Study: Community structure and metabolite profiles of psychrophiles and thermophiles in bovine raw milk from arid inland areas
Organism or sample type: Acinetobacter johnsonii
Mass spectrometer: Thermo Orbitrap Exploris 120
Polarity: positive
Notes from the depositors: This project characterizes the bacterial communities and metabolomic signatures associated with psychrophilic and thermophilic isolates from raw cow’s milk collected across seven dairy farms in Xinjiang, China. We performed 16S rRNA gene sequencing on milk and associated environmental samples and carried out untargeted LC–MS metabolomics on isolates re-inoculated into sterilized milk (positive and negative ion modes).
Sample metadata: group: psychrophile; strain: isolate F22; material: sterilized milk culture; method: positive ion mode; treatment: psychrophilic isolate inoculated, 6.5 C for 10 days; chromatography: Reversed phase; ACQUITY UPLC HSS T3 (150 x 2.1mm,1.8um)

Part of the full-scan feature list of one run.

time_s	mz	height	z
181	124.0872	1.1e5	-
181	264.6907	3.6e4	-
183	264.1890	8.9e4	-
184	115.9644	9.7e4	-
184	120.0239	9.2e4	-
185	124.0873	1.1e5	-
186	120.0239	9.4e4	-
188	111.0206	2.9e5	-
189	102.0916	4.8e4	-
190	114.0665	9.4e4	-
190	293.1919	3.2e5	1
191	115.9644	1.0e5	-
191	585.3765	8.7e4	-
191	293.6936	1.1e5	-
192	111.0205	2.9e5	-
193	130.0083	1.2e5	-
194	131.1628	5.8e4	-
194	314.1760	4.6e4	1
194	115.9644	9.3e4	-
197	124.0873	1.6e5	-
198	111.0205	3.6e5	-
198	202.0482	8.8e4	-
199	163.0395	1.8e5	-
199	202.1808	2.3e5	1
199	180.0661	5.4e4	-
200	124.0872	1.8e5	-
200	102.0133	3.7e4	-
200	252.1602	6.6e4	-
201	271.1786	2.1e5	2
201	127.0393	1.7e5	-
201	115.9644	9.1e4	-
201	386.7792	3.7e4	-
201	287.2100	5.2e4	-
202	111.0205	3.8e5	-
202	130.9668	3.2e5	1
202	768.5385	2.1e5	1
202	327.2025	1.1e5	-
202	302.1971	7.8e4	-
202	102.0917	4.6e4	-
202	812.5651	3.8e4	1
202	406.2785	3.7e4	-
202	344.2289	2.3e5	-
202	349.1843	4.2e4	-
202	208.1339	7.8e4	-
202	193.1388	6.8e4	2
203	175.4806	3.9e4	-
203	629.4025	7.7e4	1
203	192.1389	6.9e4	-
203	126.9723	1.1e5	-
203	310.5752	3.8e4	-
204	315.2049	3.7e5	2
204	130.9668	3.1e5	-
204	280.8584	4.1e4	-
204	100.5102	2.4e5	-
204	113.0964	8.2e4	-
204	300.1997	3.7e5	2
205	227.5003	2.7e5	3
205	115.9643	8.7e4	-
205	340.7468	8.8e4	2
206	245.1366	2.7e5	1
206	223.1547	2.3e5	1
206	599.3919	7.1e4	1
207	420.7839	8.6e4	2
207	280.8583	1.3e5	3
207	293.1919	1.3e5	-
207	394.1355	7.4e4	-
208	272.5297	5.8e4	-
208	471.7998	4.2e4	2
208	314.8691	7.6e4	-
208	358.2084	4.6e4	-
209	376.1250	5.0e4	-
210	868.5555	1.0e5	1
210	250.8477	7.3e4	3
210	223.8226	5.5e4	-
210	375.7679	8.3e4	2
211	428.7995	9.1e4	-
211	412.7683	2.0e5	2
211	261.5232	4.8e4	3
211	208.8128	4.2e4	-
211	171.0997	3.0e5	1
211	405.7786	2.7e5	2
211	149.1177	6.1e4	-
212	111.0205	3.7e5	-
212	113.0170	4.2e4	-
212	383.7655	4.2e4	-
212	337.2185	1.2e5	2
212	241.9228	9.7e4	-
212	169.9779	6.5e4	-
212	429.3014	5.1e4	-
212	912.5815	5.0e4	1
213	256.1795	1.1e5	3
213	321.8934	1.0e5	3
213	115.9644	9.5e4	-
213	149.9778	4.1e4	-
213	278.1864	1.8e5	2
213	111.9687	1.2e5	-
213	253.4308	1.1e5	-
213	241.6719	1.8e5	-
213	315.7068	1.2e5	-
213	314.2183	5.3e4	-
213	635.3690	5.0e4	-
214	272.1866	3.5e5	1
214	337.5721	7.7e4	-
214	280.1864	6.4e4	-
214	272.1515	4.9e4	-
214	352.5819	3.7e4	-
214	343.2002	8.9e4	-
215	505.3529	7.8e4	2
215	297.1917	4.6e4	-
215	285.5303	7.7e4	3
215	281.9413	3.8e4	-
215	544.8531	5.5e4	-
215	314.1974	5.3e4	-
215	310.3747	4.6e4	-
215	277.6825	8.6e4	-
215	528.3690	3.9e4	-
216	323.5288	6.5e4	3
216	264.4373	2.3e5	-
216	271.1970	1.1e5	2
216	277.9332	7.1e4	-
217	478.8078	1.2e5	2
217	884.5777	6.3e4	-
217	262.8400	4.3e4	-
217	322.2130	1.7e5	2
217	544.3514	7.2e4	-
217	372.3201	3.5e4	-
217	369.9077	8.5e4	3
217	393.2110	7.7e4	-
217	643.4185	6.2e4	1
217	365.9197	3.7e5	3
217	352.2474	1.7e5	-
217	371.2287	1.4e5	-
217	222.1495	6.6e4	-
217	577.3741	4.2e4	-
218	576.3709	1.4e5	2
218	436.1463	1.1e5	-
218	282.1133	9.5e4	-
218	275.8612	6.8e4	-
218	124.0873	3.4e5	-
218	883.5745	2.1e5	-
218	223.4882	1.6e5	-
218	275.5267	7.7e4	-
218	412.7865	5.0e4	2
218	238.9136	4.0e4	-
219	288.9400	2.5e5	-
219	298.8619	1.8e5	3
219	447.7893	1.7e5	2
219	120.0239	8.3e4	-
219	264.6881	5.3e4	-
219	548.8776	2.5e5	2
219	131.9746	2.0e5	-
219	635.3689	1.2e5	1
219	302.1971	5.4e4	-
219	344.1866	4.6e4	-
219	365.5822	3.9e4	-
219	545.3512	3.8e4	-
219	384.5832	2.1e5	3
219	275.4440	5.4e4	-
219	894.5706	5.3e4	-
220	112.0182	2.3e5	-
220	319.5410	1.7e5	3
220	193.1390	5.6e4	-
220	202.1082	4.4e4	-
220	289.4414	4.4e4	-
220	260.8512	3.6e4	-
220	274.1879	1.1e5	-
220	838.5448	5.8e4	1
220	208.8127	5.6e4	-
220	285.9491	5.3e4	-
220	506.8028	4.4e4	-
220	288.6892	3.5e5	2
220	402.2345	6.1e4	-
220	366.9231	5.1e4	-
220	340.2607	4.5e4	-
220	293.1918	1.5e5	2
221	548.3759	3.4e5	-
221	299.6957	2.7e5	-
221	598.3841	1.4e5	-
221	274.4386	7.1e4	-
221	338.5386	4.6e4	-
221	570.3886	4.3e4	-
221	926.5975	5.3e4	1
221	337.2183	1.2e5	2
221	285.6981	7.5e4	-
221	193.1440	6.4e4	-
222	215.1260	2.4e5	1
222	299.9465	2.0e5	-
222	399.2585	1.8e5	-
222	555.3656	1.3e5	1
222	598.8856	1.2e5	-
222	399.9272	4.9e4	-
222	547.3685	4.8e4	-
222	285.1943	4.3e4	-
222	350.7097	3.9e4	-
222	360.2393	2.9e5	1
222	338.2044	9.8e4	-
222	169.0766	7.7e4	-
222	310.9531	5.3e4	-
222	299.2101	4.5e4	-
222	374.9139	2.0e5	3
